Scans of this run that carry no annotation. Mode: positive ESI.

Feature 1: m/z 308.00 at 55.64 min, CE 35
Mass	abundance [%]
280.06	100.0
244.06	85.9
265.91	54.2
202.11	26.2
245.11	14.6
209.18	8.9
175.08	8.3
208.08	5.8
180.20	3.2

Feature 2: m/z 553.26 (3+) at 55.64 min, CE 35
Mass	abundance [%]
690.48	100.0
632.01	57.6
575.46	32.8
733.05	32.5
541.96	31.2
676.52	24.7
621.86	23.6
533.57	23.1
701.49	22.0
425.91	21.9
747.04	16.3
681.66	16.2
457.13	15.3
481.18	14.3
529.32	13.3
538.40	12.7
821.05	11.6
691.30	11.2
466.46	11.2
630.36	10.8
519.91	10.0
489.95	9.8
460.63	9.7
680.44	9.7
536.26	8.9
498.55	7.7
623.00	7.5
527.48	7.3

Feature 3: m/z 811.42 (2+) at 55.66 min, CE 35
Mass	abundance [%]
737.11	100.0
680.17	68.5
736.45	67.2
1165.46	22.1
788.51	20.9
722.72	19.8
680.97	16.1
666.38	15.6
1164.48	14.8
1066.42	10.7
793.27	9.5
1222.49	9.0
728.09	8.1
794.01	7.1
1065.37	7.0
1166.57	6.9
787.78	6.2
1221.53	6.2
665.75	6.0
723.50	5.1
801.82	4.4
671.44	4.1
308.19	3.5
994.43	3.4
995.41	3.3

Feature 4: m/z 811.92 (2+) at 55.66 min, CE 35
Mass	abundance [%]
737.48	100.0
680.57	63.4
736.72	46.1
788.86	25.2
794.07	15.3
1165.50	14.6
1166.53	14.1
681.38	12.5
667.00	12.0
723.53	11.6
722.81	8.9
666.18	8.6
1223.45	7.9
1066.39	5.1
789.68	4.9
1164.42	4.9
1067.41	4.3
1222.54	4.0
728.92	3.9
308.30	3.7
672.37	3.3
996.46	3.3
1065.50	3.3
802.48	3.2
1167.61	3.1

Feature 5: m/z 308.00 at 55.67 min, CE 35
Mass	abundance [%]
279.99	100.0
244.08	88.6
265.93	46.5
202.06	25.7
245.11	12.7
209.06	10.2
175.12	7.4
208.12	5.4
180.14	4.6
238.02	3.6

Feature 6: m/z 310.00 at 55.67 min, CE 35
Mass	abundance [%]
282.01	100.0
246.10	53.9
267.95	45.8
244.07	27.4
204.09	16.7
202.03	9.1
247.09	8.1
209.24	7.2
245.22	7.1
208.12	4.4
177.03	4.0
211.19	4.0

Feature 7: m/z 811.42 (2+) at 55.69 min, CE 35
Mass	abundance [%]
736.73	100.0
680.21	55.3
737.48	35.1
788.43	24.5
666.21	20.0
722.81	15.9
680.92	15.7
1165.48	15.1
793.61	12.1
1222.58	11.0
1066.54	9.5
1164.66	7.7
1166.44	7.3
802.06	4.3
728.56	4.0
723.64	3.8
995.43	3.7
1065.64	3.6
789.36	3.4
727.75	3.3
671.72	3.2

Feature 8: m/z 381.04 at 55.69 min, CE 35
Mass	abundance [%]
312.97	100.0
311.95	35.8

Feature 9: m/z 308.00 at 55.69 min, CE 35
Mass	abundance [%]
280.02	100.0
244.06	83.0
266.01	46.2
202.05	31.3
245.01	12.8
209.12	11.3
208.11	8.2
175.02	7.7
238.08	4.4

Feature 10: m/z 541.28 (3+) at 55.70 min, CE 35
Mass	abundance [%]
736.49	100.0
491.37	11.1
509.61	10.8
497.85	4.7
525.23	3.5
525.93	3.2
679.73	3.1

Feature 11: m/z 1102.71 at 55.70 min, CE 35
Mass	abundance [%]
666.39	100.0
665.39	82.8
1084.57	50.8
648.22	33.4
1044.44	29.3
647.27	22.5
486.28	18.3
485.23	13.9
487.20	13.0
892.60	8.8
607.25	7.6
608.27	6.3
391.27	5.8
339.24	5.5
893.46	4.7
971.65	4.7
746.33	4.2
357.29	4.1
514.41	3.5
1074.34	3.4
989.66	3.3

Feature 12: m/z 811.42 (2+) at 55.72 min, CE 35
Mass	abundance [%]
736.86	100.0
680.43	49.3
722.96	13.0
1165.54	12.4
666.24	12.3
788.36	11.0
1066.47	8.7
679.76	8.7
1222.67	7.0
1164.64	6.8
789.02	6.2
793.78	5.5
737.90	4.5
728.14	4.4
666.87	3.6
1166.61	3.4
1221.56	3.3

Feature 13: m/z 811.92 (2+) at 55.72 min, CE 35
Mass	abundance [%]
737.45	100.0
680.97	40.2
736.65	32.2
788.73	23.8
680.11	23.0
1166.48	18.0
1165.50	14.4
666.81	12.6
723.37	9.5
666.15	9.2
1223.67	7.6
789.58	7.0
794.41	6.6
793.68	6.1
1222.81	6.1
1164.59	4.5
1067.42	4.5
672.08	4.1
738.44	4.0
681.99	3.6
667.45	3.1
683.26	3.1
728.72	3.0

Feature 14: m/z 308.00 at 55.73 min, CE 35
Mass	abundance [%]
280.00	100.0
244.05	89.9
265.90	50.8
202.00	27.1
245.03	13.5
209.13	10.3
175.14	6.8
208.14	6.7
180.10	4.0

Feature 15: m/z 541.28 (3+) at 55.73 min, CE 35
Mass	abundance [%]
736.47	100.0
491.33	12.8
509.63	8.9
525.54	6.1
497.68	4.4
680.34	3.5

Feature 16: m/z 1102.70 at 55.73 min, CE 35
Mass	abundance [%]
666.32	100.0
665.19	88.6
1084.48	64.6
648.16	27.0
892.38	19.3
647.27	18.3
486.29	16.9
1044.45	15.6
485.22	12.5
607.26	10.1
893.32	9.8
746.26	9.3
608.36	9.0
989.28	8.4
971.51	6.3
632.17	6.2
504.23	6.0
1074.42	5.8
487.22	5.4
1043.65	5.3
392.27	4.3
834.32	4.3
339.18	3.6
373.33	3.6
931.28	3.4
537.04	3.4
874.77	3.3
633.36	3.3

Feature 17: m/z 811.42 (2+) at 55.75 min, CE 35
Mass	abundance [%]
736.62	100.0
680.48	33.3
679.80	27.0
788.11	17.4
1164.53	15.0
666.10	14.1
722.62	12.1
737.47	11.9
1165.51	11.4
793.24	7.6
1065.47	7.3
1221.46	6.7
727.66	5.7
1222.48	4.9
794.02	4.7
1066.53	4.6
788.93	4.1
994.39	3.9
1166.53	3.4
723.40	3.3

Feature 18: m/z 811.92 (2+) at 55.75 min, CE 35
Mass	abundance [%]
737.49	100.0
736.79	60.8
680.95	49.9
680.15	27.6
788.81	22.6
666.54	18.8
723.23	18.1
1166.56	17.6
1165.52	13.4
794.17	11.8
1223.52	9.0
728.60	7.6
1066.51	7.1
1067.45	6.5
1222.47	5.7
1164.49	4.8
789.53	4.3
667.50	4.3
995.50	3.7
1065.58	3.6
308.25	3.5
1167.68	3.3

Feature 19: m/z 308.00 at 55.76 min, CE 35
Mass	abundance [%]
280.08	100.0
244.03	86.8
265.97	43.6
202.05	27.3
245.07	13.0
175.11	8.1
209.21	7.1
208.18	6.1
238.00	3.3

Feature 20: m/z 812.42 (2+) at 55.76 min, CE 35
Mass	abundance [%]
738.03	100.0
737.28	99.6
681.41	60.9
680.50	48.6
789.41	41.2
724.04	18.4
667.45	17.5
1166.50	15.3
1167.54	15.1
795.07	13.2
1165.43	13.0
723.09	10.6
666.23	10.5
1067.46	9.0
1223.55	8.8
794.34	8.2
1224.52	8.1
666.85	6.5
1222.51	6.4
728.76	6.2
1068.46	5.9
1164.51	5.6
1066.38	5.5
736.40	5.0
803.13	4.6
308.24	3.4
996.48	3.2
995.48	3.2

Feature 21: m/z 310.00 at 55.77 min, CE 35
Mass	abundance [%]
281.97	100.0
246.09	52.3
268.02	46.2
244.07	25.6
204.16	18.6
202.06	8.3
245.24	6.6
247.13	6.6
209.11	5.5
208.12	4.5
177.12	4.2
175.11	3.6
239.94	3.1

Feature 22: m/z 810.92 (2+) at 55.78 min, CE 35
Mass	abundance [%]
736.37	100.0
680.01	97.8
736.98	62.6
1164.47	32.3
722.68	31.1
788.11	24.7
1165.50	22.9
665.77	21.5
1065.44	18.5
727.70	14.2
793.21	13.6
1221.59	10.2
666.41	9.7
680.85	9.0
1066.51	7.6
994.31	5.4
789.00	5.1
1222.60	5.1
308.25	4.6
538.33	4.5
801.59	4.2
456.21	4.1
995.48	4.1
793.81	3.5
794.48	3.4

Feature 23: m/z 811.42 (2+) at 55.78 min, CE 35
Mass	abundance [%]
737.07	100.0
680.37	62.2
736.43	24.7
788.49	20.3
1165.45	19.1
666.24	18.5
723.00	13.6
794.05	9.0
1222.59	7.6
1164.44	7.2
1221.80	5.0
802.12	4.7
1066.43	4.7
1166.45	4.3
728.41	3.9
793.24	3.8
1065.48	3.5
995.57	3.0

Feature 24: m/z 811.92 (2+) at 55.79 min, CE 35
Mass	abundance [%]
737.46	100.0
680.58	73.7
736.73	47.1
788.81	20.7
723.24	18.0
666.94	14.5
1166.54	13.6
1165.48	11.2
681.39	8.7
666.13	8.4
794.57	8.0
1223.51	7.0
789.50	6.5
793.79	6.5
728.63	6.2
1222.55	6.0
1066.56	6.0
1067.54	5.2
1164.48	4.7
724.03	4.1
1167.60	4.0
802.59	3.9
1065.58	3.6
995.44	3.0

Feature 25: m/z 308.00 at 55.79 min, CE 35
Mass	abundance [%]
280.04	100.0
244.06	93.5
266.00	44.5
202.05	35.0
245.04	16.1
209.15	12.1
175.05	9.7
208.12	7.0
238.01	5.3

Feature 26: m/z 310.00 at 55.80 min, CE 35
Mass	abundance [%]
281.97	100.0
246.09	52.8
267.99	48.2
244.11	25.6
204.04	17.2
247.11	8.6
202.02	7.7
245.30	6.3
209.13	6.0
177.00	5.4
208.08	5.4
175.15	3.9

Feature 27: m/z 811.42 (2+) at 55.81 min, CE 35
Mass	abundance [%]
736.88	100.0
680.54	36.9
788.49	21.2
679.93	16.4
1165.44	16.0
722.77	13.8
666.18	9.6
793.69	8.7
728.08	7.2
1222.55	6.8
1164.43	6.4
1066.39	5.8
1166.47	4.7
666.90	3.8
1065.28	3.5
737.88	3.1
681.40	3.1
1221.63	3.0

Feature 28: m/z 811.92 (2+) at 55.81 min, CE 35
Mass	abundance [%]
737.45	100.0
680.94	42.7
736.68	37.7
680.12	26.7
788.89	26.6
723.13	14.6
1165.52	14.0
666.93	13.5
1166.56	13.3
794.03	12.2
666.11	8.5
1223.48	7.1
1066.51	5.2
1164.51	4.7
1222.47	4.7
1067.48	4.7
728.46	4.7
723.92	3.6
802.47	3.2
996.45	3.1

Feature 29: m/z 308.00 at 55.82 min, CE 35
Mass	abundance [%]
279.96	100.0
244.08	81.0
265.97	45.6
202.09	27.6
245.18	11.2
209.09	9.3
208.07	7.9
175.20	7.2

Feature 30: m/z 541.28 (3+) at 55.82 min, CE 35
Mass	abundance [%]
736.57	100.0
491.24	12.4
509.61	6.3
525.70	5.7
680.12	4.6
737.44	4.4

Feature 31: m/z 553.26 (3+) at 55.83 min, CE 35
Mass	abundance [%]
631.97	100.0
690.91	94.8
690.22	87.4
575.48	75.9
542.14	59.2
676.51	55.7
733.09	54.1
621.89	49.1
533.63	45.8
681.85	43.1
702.04	40.7
532.20	31.7
538.42	29.1
481.07	28.0
466.28	25.8
457.47	24.4
489.91	24.3
425.67	24.1
746.95	23.7
451.38	23.5
701.26	22.8
541.50	21.8
669.06	19.6
504.51	19.2
633.11	18.5
539.48	17.3
547.39	17.2
527.65	16.9

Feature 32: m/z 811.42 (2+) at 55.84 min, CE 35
Mass	abundance [%]
736.75	100.0
680.42	48.1
737.54	28.3
788.32	17.7
666.53	16.0
1165.54	15.7
793.54	13.3
722.80	12.3
1164.51	8.6
679.77	8.6
1066.43	7.3
1222.48	6.8
665.86	5.6
789.09	5.5
723.53	5.0
1166.62	4.6
801.99	4.5
728.04	4.0
1065.51	3.5
794.59	3.2
671.75	3.1

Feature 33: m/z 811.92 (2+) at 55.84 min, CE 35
Mass	abundance [%]
737.44	100.0
680.90	48.9
736.69	34.0
680.08	21.5
788.78	18.1
723.20	16.9
1166.53	16.6
794.21	12.2
1165.52	11.1
667.00	10.9
666.28	9.3
728.66	7.1
789.45	6.8
1223.48	5.7
1164.47	5.4
1222.57	4.9
1067.47	4.8
1066.52	4.5
802.50	3.9
995.54	3.3
1065.54	3.1

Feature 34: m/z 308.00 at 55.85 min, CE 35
Mass	abundance [%]
279.95	100.0
244.10	88.3
266.02	48.2
202.01	28.0
245.11	11.5
209.08	8.8
175.11	8.2
208.10	7.6
238.02	3.5

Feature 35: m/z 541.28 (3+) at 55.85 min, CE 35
Mass	abundance [%]
736.51	100.0
491.28	11.5
509.60	7.9
679.97	5.9
525.79	5.6

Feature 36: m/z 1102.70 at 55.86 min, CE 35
Mass	abundance [%]
666.32	100.0
665.24	66.9
1084.66	42.7
648.35	25.6
486.27	21.7
485.26	20.4
647.36	19.6
1044.51	18.6
487.41	12.1
607.31	7.3
892.54	6.8
339.25	6.7
372.12	6.5
971.45	6.0
893.33	5.5
608.35	5.1
340.22	4.8
746.30	4.8
504.31	4.2
505.15	3.9
633.43	3.8
632.26	3.7
599.29	3.5
391.35	3.1
989.64	3.1

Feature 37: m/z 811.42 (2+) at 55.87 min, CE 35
Mass	abundance [%]
736.63	100.0
680.45	43.3
737.45	21.1
679.77	18.6
788.54	16.4
722.71	14.7
1164.51	14.7
666.14	13.9
1165.48	12.8
1222.49	7.4
793.94	6.3
787.85	6.0
1065.49	5.8
1066.50	5.8
793.16	5.1
1166.62	5.0
1221.51	4.9
727.74	4.3
723.41	4.0
994.39	3.4
801.65	3.0

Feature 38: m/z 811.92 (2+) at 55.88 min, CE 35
Mass	abundance [%]
737.34	100.0
680.56	78.0
736.67	38.8
789.08	28.9
738.01	23.8
1166.48	17.9
666.94	16.7
1165.58	14.4
681.47	14.1
723.59	13.4
794.08	12.8
722.84	12.7
666.14	10.0
728.60	9.6
1223.60	8.4
1066.44	8.4
1164.66	7.9
1222.57	7.2
1067.45	6.6
1167.50	5.2
802.44	4.8
995.34	3.6
788.24	3.5
794.95	3.4
308.26	3.2
1221.53	3.1
1065.50	3.1

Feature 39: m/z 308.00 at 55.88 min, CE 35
Mass	abundance [%]
280.00	100.0
244.05	90.9
265.95	52.1
201.99	29.1
245.10	12.4
209.16	9.7
175.08	9.3
208.10	8.3
238.06	3.7
180.07	3.1
222.96	3.1

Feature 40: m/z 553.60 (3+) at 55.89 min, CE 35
Mass	abundance [%]
690.48	100.0
631.81	37.4
575.47	33.3
676.47	31.3
632.59	27.1
701.64	26.9
542.17	24.3
533.58	23.7
425.96	23.5
457.31	23.5
733.08	22.5
538.40	20.1
541.47	19.1
622.43	18.9
681.70	18.4
451.45	17.7
460.76	15.2
481.36	14.8
547.29	14.1
691.36	13.5
630.49	12.5
529.55	12.0
527.70	11.6
583.37	11.6
498.54	11.2
746.89	11.2
724.57	10.3
489.78	9.8

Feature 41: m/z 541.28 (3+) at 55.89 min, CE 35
Mass	abundance [%]
736.49	100.0
491.34	9.8
509.65	8.0
525.60	4.9
679.98	4.4

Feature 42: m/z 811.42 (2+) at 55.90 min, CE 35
Mass	abundance [%]
736.60	100.0
680.50	32.2
679.83	23.6
788.21	16.7
737.43	16.0
666.14	15.1
1164.51	14.5
722.68	13.1
1165.54	10.5
793.13	9.8
1222.49	6.0
1221.51	5.8
1065.41	5.4
794.11	4.5
1066.52	4.4
727.75	3.7
1166.62	3.6
788.97	3.3
994.39	3.2

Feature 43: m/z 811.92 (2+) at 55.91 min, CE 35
Mass	abundance [%]
737.10	100.0
680.97	39.8
788.94	22.9
680.22	20.4
737.90	19.1
1166.50	15.2
723.19	11.7
666.91	10.8
1165.46	8.3
1223.52	7.1
794.43	6.5
666.14	6.3
1067.50	4.9
728.11	4.8
1164.54	4.8
1222.55	4.6
1066.42	4.5
793.74	4.4
724.03	4.0
1167.52	3.3

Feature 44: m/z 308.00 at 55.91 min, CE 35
Mass	abundance [%]
280.02	100.0
244.05	93.5
265.96	40.9
202.03	27.7
245.02	12.4
209.15	8.9
208.12	7.5
175.03	7.0
238.08	4.2

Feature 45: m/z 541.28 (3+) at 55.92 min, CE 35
Mass	abundance [%]
736.55	100.0
491.37	12.9
509.77	6.7
680.09	5.6
525.47	5.2
497.66	4.1
582.77	3.7

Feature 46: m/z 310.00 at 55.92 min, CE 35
Mass	abundance [%]
282.04	100.0
246.09	54.9
267.95	54.4
244.10	31.8
204.00	18.4
201.99	8.6
245.32	8.5
247.14	7.5
209.18	6.8
177.05	5.0
208.04	5.0
211.14	4.9
175.09	4.1
225.09	3.5
210.14	3.4

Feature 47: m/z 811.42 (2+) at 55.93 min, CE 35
Mass	abundance [%]
736.63	100.0
680.10	55.0
788.19	20.5
737.41	18.8
1164.52	14.2
722.67	13.2
1165.56	12.6
666.48	10.5
680.94	10.2
793.69	9.4
1065.48	7.1
1066.51	6.8
665.74	6.7
1222.49	5.7
1221.50	5.5
727.71	4.9
994.51	4.4
789.04	4.3
1166.63	4.3
792.89	3.9
723.43	3.3

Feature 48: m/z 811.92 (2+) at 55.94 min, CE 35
Mass	abundance [%]
737.43	100.0
680.96	36.8
680.25	34.5
736.68	28.9
789.02	24.3
723.58	16.8
1166.59	16.8
666.64	16.3
1165.61	12.8
794.51	10.9
722.76	7.0
793.69	6.7
1223.51	5.9
1222.62	5.6
1167.59	5.3
1067.51	4.5
667.41	4.4
728.14	4.0
1164.47	3.9
1066.50	3.7
738.53	3.6
728.88	3.5
1221.73	3.2

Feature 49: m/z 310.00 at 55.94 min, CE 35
Mass	abundance [%]
282.06	100.0
245.96	57.9
267.95	47.7
244.03	27.1
203.97	17.8
247.14	9.1
202.06	9.0
209.11	6.0
177.17	4.4
240.04	3.4
208.07	3.3

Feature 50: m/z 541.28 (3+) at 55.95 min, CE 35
Mass	abundance [%]
736.53	100.0
491.33	12.8
509.61	9.3
679.96	6.3
525.72	6.3
737.42	4.0
497.91	3.9

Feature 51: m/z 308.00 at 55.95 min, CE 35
Mass	abundance [%]
280.01	100.0
244.04	88.4
265.88	53.4
202.03	27.6
245.15	13.5
209.20	8.7
175.12	8.2
208.12	6.5
238.10	3.3
180.13	3.2
